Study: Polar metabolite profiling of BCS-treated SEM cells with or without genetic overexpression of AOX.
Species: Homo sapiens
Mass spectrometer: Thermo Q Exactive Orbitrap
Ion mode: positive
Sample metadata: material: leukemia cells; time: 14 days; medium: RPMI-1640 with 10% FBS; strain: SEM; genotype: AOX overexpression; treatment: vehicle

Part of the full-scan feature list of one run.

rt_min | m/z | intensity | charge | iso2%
7.82 | 247.057 | 4.7e4 | - | -
7.82 | 174.112 | 4.1e4 | - | -
7.84 | 134.081 | 1.4e5 | - | -
7.84 | 270.102 | 4.4e4 | - | -
7.87 | 156.029 | 5.4e5 | - | -
7.87 | 89.034 | 5.0e5 | - | -
7.87 | 597.969 | 5.8e4 | - | -
7.87 | 103.039 | 5.4e4 | - | -
7.89 | 277.101 | 2.3e5 | - | -
7.89 | 230.113 | 1.2e5 | - | -
7.89 | 359.011 | 7.5e4 | - | -
7.89 | 200.016 | 5.8e4 | - | -
7.89 | 344.226 | 3.9e4 | - | -
7.92 | 277.088 | 3.6e5 | - | -
7.92 | 336.022 | 3.2e5 | - | -
7.92 | 160.133 | 2.7e5 | - | -
7.92 | 195.037 | 9.4e4 | - | -
7.92 | 143.154 | 6.2e4 | - | -
7.92 | 320.022 | 4.4e4 | - | -
7.92 | 374.163 | 4.0e4 | - | -
7.92 | 201.123 | 4.0e4 | - | -
7.94 | 155.045 | 2.1e5 | - | -
7.94 | 144.102 | 1.4e5 | - | -
7.94 | 276.089 | 5.6e4 | - | -
7.94 | 293.062 | 5.0e4 | - | -
7.94 | 261.120 | 4.1e4 | - | -
7.94 | 289.054 | 3.9e4 | - | -
7.97 | 192.086 | 1.1e5 | - | -
7.97 | 296.071 | 5.3e4 | - | -
7.97 | 297.092 | 5.0e4 | - | -
7.99 | 329.060 | 3.4e5 | 1 | -
7.99 | 351.041 | 2.9e5 | - | -
7.99 | 367.015 | 5.8e4 | - | -
8.02 | 202.082 | 6.3e4 | - | -
8.02 | 157.133 | 5.0e4 | - | -
8.05 | 173.092 | 5.7e5 | 1 | -
8.05 | 249.107 | 4.8e5 | 1 | -
8.05 | 156.102 | 1.4e5 | - | -
8.05 | 367.091 | 1.1e5 | - | -
8.05 | 255.008 | 7.5e4 | - | -
8.05 | 275.074 | 6.8e4 | - | -
8.05 | 141.091 | 4.3e4 | - | -
8.07 | 205.190 | 2.7e5 | - | -
8.07 | 173.164 | 4.3e4 | - | -
8.10 | 244.128 | 1.7e5 | - | -
8.10 | 178.122 | 1.6e5 | - | -
8.10 | 112.075 | 7.7e4 | - | -
8.10 | 209.003 | 6.7e4 | - | -
8.10 | 169.122 | 5.1e4 | - | -
8.10 | 133.086 | 4.0e4 | - | -
8.10 | 252.997 | 4.0e4 | - | -
8.10 | 316.061 | 4.0e4 | - | -
8.12 | 106.086 | 4.7e5 | - | -
8.12 | 130.086 | 1.1e5 | - | -
8.12 | 74.023 | 1.0e5 | - | -
8.12 | 403.096 | 8.5e4 | - | -
8.12 | 137.034 | 8.1e4 | - | -
8.12 | 89.071 | 5.0e4 | - | -
8.12 | 196.126 | 4.3e4 | - | -
8.15 | 149.026 | 4.6e5 | - | -
8.15 | 185.055 | 4.1e5 | - | -
8.15 | 151.029 | 2.3e5 | - | -
8.15 | 154.044 | 1.9e5 | - | -
8.15 | 167.045 | 1.6e5 | - | -
8.15 | 469.274 | 8.6e4 | - | -
8.15 | 664.452 | 8.1e4 | - | -
8.15 | 171.063 | 7.9e4 | - | -
8.15 | 174.062 | 7.4e4 | - | -
8.15 | 147.022 | 7.3e4 | - | -
8.15 | 159.076 | 5.2e4 | - | -
8.17 | 247.092 | 4.5e5 | - | -
8.17 | 214.070 | 1.9e5 | - | -
8.17 | 359.037 | 1.2e5 | - | -
8.17 | 213.015 | 9.6e4 | - | -
8.17 | 310.109 | 5.6e4 | - | -
8.17 | 139.075 | 4.4e4 | - | -
8.20 | 247.128 | 4.6e5 | - | -
8.20 | 331.042 | 1.4e5 | - | -
8.20 | 225.048 | 7.9e4 | - | -
8.22 | 303.048 | 1.6e5 | - | -
8.22 | 248.076 | 1.0e5 | - | -
8.25 | 215.054 | 3.9e5 | - | -
8.25 | 366.113 | 2.3e5 | - | -
8.25 | 178.070 | 2.3e5 | - | -
8.25 | 180.086 | 2.1e5 | - | -
8.25 | 298.092 | 1.7e5 | - | -
8.25 | 161.164 | 1.5e5 | - | -
8.25 | 413.060 | 1.3e5 | - | -
8.25 | 326.087 | 9.8e4 | - | -
8.25 | 171.040 | 6.9e4 | - | -
8.25 | 558.015 | 6.7e4 | - | -
8.27 | 173.020 | 5.7e5 | - | -
8.27 | 132.065 | 5.4e5 | - | -
8.27 | 98.984 | 4.2e5 | - | -
8.27 | 285.012 | 3.8e5 | - | -
8.27 | 253.103 | 3.4e5 | - | -
8.27 | 195.061 | 3.0e5 | - | -
8.27 | 292.114 | 2.9e5 | - | -
8.27 | 270.147 | 2.7e5 | - | -
8.27 | 183.086 | 2.4e5 | - | -
